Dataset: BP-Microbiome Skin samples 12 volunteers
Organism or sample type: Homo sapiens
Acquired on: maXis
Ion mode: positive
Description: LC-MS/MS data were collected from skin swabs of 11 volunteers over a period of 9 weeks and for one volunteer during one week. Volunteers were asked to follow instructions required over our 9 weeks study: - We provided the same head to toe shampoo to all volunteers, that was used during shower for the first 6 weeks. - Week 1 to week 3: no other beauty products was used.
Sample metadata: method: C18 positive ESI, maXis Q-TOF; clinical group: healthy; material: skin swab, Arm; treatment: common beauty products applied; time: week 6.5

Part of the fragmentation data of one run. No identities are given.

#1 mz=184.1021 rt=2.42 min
99.045	898
100.930	746
113.957	576
125.168	475
125.990	763
131.985	1000
139.108	813
143.994	915
159.968	932
162.006	949
162.074	203
165.097	983
167.106	559

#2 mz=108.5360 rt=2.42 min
98.512	1000
104.047	192

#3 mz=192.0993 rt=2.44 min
95.081	295
101.056	227
113.093	311
139.986	318
145.017	227
151.864	91
192.102	1000

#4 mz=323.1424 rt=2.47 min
113.131	786
123.113	1000
125.115	757
174.069	643
183.112	600
193.978	486
196.090	871
207.083	586
215.994	628
218.143	814
230.031	443
231.160	571
249.042	443
260.109	557
279.158	600
300.038	457
305.137	771
307.090	657
308.220	457
321.133	729

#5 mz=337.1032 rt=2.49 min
109.062	394
115.089	670
138.064	1000
282.136	394
284.102	702
290.206	383
297.156	511
317.148	596
319.209	330
335.242	330

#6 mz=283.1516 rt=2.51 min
111.079	256
145.098	272
176.110	292
177.091	226
209.885	164
216.950	467
217.079	338
219.143	267
223.033	262
227.967	241
237.128	236
239.159	236
247.141	262
262.118	251
265.156	303
266.047	313
267.128	200
283.152	1000

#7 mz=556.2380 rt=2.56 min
129.048	249
151.039	259
175.070	299
176.079	264
177.051	284
181.082	328
231.103	279
261.141	299
279.102	279
281.038	303
281.142	279
297.071	229
318.141	274
339.134	293
347.148	1000
348.163	582
349.146	318
354.100	239
371.103	229
377.167	244
427.447	244
477.095	244

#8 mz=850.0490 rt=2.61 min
245.939	280
283.158	225
326.111	255
357.994	280
359.948	220
375.000	255
406.201	275
415.133	275
454.041	255
502.002	285
523.950	280
528.195	245
631.266	320
672.376	235
696.822	330
703.260	220
757.103	230
808.001	1000
809.014	760
810.005	260
845.411	225
850.059	390

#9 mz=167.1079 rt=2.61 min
84.958	901
89.065	700
97.000	1000
117.964	901
126.961	829
131.082	229
132.074	586
143.994	786
151.103	829
151.174	186

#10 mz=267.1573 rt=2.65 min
91.054	359
107.037	634
137.020	573
138.977	397
178.998	290
179.102	313
185.119	313
205.117	221
209.093	92
216.187	76
227.080	565
234.807	46
245.964	313
249.202	389
250.147	260
261.958	374
267.153	1000

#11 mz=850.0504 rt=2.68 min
177.107	484
245.933	459
280.113	328
291.084	394
300.155	394
316.137	426
322.078	353
451.947	533
453.055	426
462.074	377
500.097	361
503.027	541
509.854	434
569.156	402
578.289	426
680.100	369
691.198	402
729.072	418
745.671	361
808.002	1000
810.041	451
820.631	394

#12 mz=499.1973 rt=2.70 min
115.038	622
137.057	1000
167.049	487
183.080	361
197.060	428
223.101	420
271.093	403
288.239	395
297.146	496
301.131	386
339.119	403
358.009	454
358.942	370
377.156	395
385.123	403
449.997	538
455.125	538
466.881	395
480.471	378
496.259	672
497.238	386
499.197	899

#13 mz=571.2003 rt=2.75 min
181.050	1000
182.062	344
199.092	490
226.057	325
239.092	331
251.126	306
283.083	401
285.156	395
296.119	299
325.145	312
325.171	452
339.134	312
339.170	369
343.092	490
345.109	312
371.011	344
397.177	331
435.113	350
457.211	299
474.164	338
527.168	331
571.202	401

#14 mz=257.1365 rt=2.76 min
95.085	71
98.980	111
133.085	108
172.946	111
197.122	108
211.093	76
223.095	142
223.951	59
231.060	142
239.091	79
239.152	111
255.000	71
257.136	1000

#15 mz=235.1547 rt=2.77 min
97.104	385
107.082	408
113.059	454
125.098	1000
143.107	769
147.114	400
157.107	385
159.076	569
160.106	500
171.113	277
173.084	423
193.040	600
201.111	569
213.265	315
217.148	569
218.143	331
218.996	177
219.105	408

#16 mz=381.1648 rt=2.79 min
101.065	163
121.046	143
123.086	229
133.094	199
139.051	840
143.106	302
161.096	140
170.105	279
241.094	199
263.107	146
302.155	159
320.143	166
359.240	156
362.177	193
363.195	219
364.075	163
364.166	153
364.200	176
366.115	166
379.180	186
379.204	243
381.169	1000

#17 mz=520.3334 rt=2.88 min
117.072	313
127.111	313
133.089	448
165.018	350
177.109	362
180.130	386
211.027	276
232.092	411
291.084	276
302.101	393
325.146	294
325.171	380
391.111	282
400.174	288
413.280	276
421.059	331
425.230	337
440.070	307
503.311	1000
504.315	362
517.264	307
520.339	785

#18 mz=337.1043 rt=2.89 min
107.049	584
165.090	861
171.079	1000
189.075	815
191.106	553
204.121	754
210.989	969
247.150	646
273.047	769
278.110	631
319.194	692
319.282	508
320.179	446
335.257	922

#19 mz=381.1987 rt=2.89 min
125.095	419
160.066	298
162.115	312
171.102	369
176.124	319
179.080	369
210.124	340
219.099	461
229.091	298
232.074	326
255.082	419
291.193	334
314.143	305
319.173	355
345.144	1000
346.143	475
363.151	794
363.182	440
365.206	334
379.154	447
379.181	390
379.212	390

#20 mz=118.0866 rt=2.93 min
102.051	176
118.085	1000

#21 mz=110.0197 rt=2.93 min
88.029	835
92.986	729
99.012	1000
100.049	247
102.031	800
107.018	612

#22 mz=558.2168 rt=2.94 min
109.025	253
140.043	286
177.101	352
181.050	1000
193.084	368
261.006	302
277.103	319
303.038	280
319.031	242
325.099	247
340.266	242
343.103	225
353.195	258
354.100	242
386.423	302
413.082	308
436.121	363
476.110	302
478.125	280
523.104	275
539.092	269
556.320	253

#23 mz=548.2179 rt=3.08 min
155.100	395
175.073	342
203.106	342
214.079	296
243.114	342
258.140	428
276.134	322
277.149	335
277.186	355
283.175	355
293.150	303
309.139	335
309.160	388
332.859	401
346.207	342
349.183	335
352.998	395
403.142	349
445.202	382
526.990	296
527.483	329
548.220	1000

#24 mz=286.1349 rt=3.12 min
93.072	608
97.102	416
99.041	416
99.112	400
101.065	440
107.051	288
151.115	504
184.019	440
209.148	352
213.968	528
215.106	320
251.120	312
251.161	320
259.271	280
267.105	256
269.136	488
269.210	400
269.250	376
271.146	328
271.863	240
276.061	520
286.133	1000

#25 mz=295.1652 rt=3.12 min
121.040	292
139.050	322
151.108	296
161.003	337
165.084	211
175.149	422
176.134	286
189.113	286
195.062	256
201.125	266
203.103	196
221.109	261
230.119	216
235.133	266
235.173	156
247.094	166
253.143	171
261.151	276
276.749	231
277.166	206
279.205	271
295.164	1000

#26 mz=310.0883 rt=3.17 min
89.060	435
93.070	435
101.061	458
119.086	512
122.915	512
139.052	504
192.091	443
195.998	565
198.066	435
211.076	618
236.085	443
241.087	435
245.105	725
246.095	458
249.092	611
263.106	748
291.098	1000
291.223	496
292.108	565
293.140	550
293.201	443
310.090	595

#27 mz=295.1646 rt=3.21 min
99.041	611
105.072	444
109.033	593
137.113	454
161.094	500
172.074	426
204.113	463
217.123	407
221.117	417
227.041	352
243.185	315
245.086	704
277.192	574
278.153	333
287.032	194
295.166	1000

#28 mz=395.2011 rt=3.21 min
110.038	120
114.095	115
119.081	124
151.088	144
151.191	122
162.074	132
181.100	154
184.073	112
203.131	154
209.050	151
211.089	110
315.169	168
320.072	127
330.018	93
343.110	102
350.161	95
361.178	139
373.232	102
377.333	100
393.193	202
393.288	124
395.204	1000

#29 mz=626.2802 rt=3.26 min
133.051	539
133.090	443
139.052	557
145.051	504
161.096	461
193.079	774
227.074	400
236.128	548
285.028	461
297.115	600
310.889	383
311.085	565
315.164	1000
381.189	435
383.210	443
397.102	409
409.240	365
434.653	522
497.119	435
510.168	522
554.137	365
610.340	478

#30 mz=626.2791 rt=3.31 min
139.059	396
184.081	425
195.098	611
207.189	446
210.089	518
238.097	425
279.139	511
296.197	439
297.149	1000
298.159	496
309.170	396
325.164	396
341.191	468
353.113	425
375.151	381
393.162	705
447.192	503
477.210	410
477.238	381
478.968	432
501.169	417
596.617	511
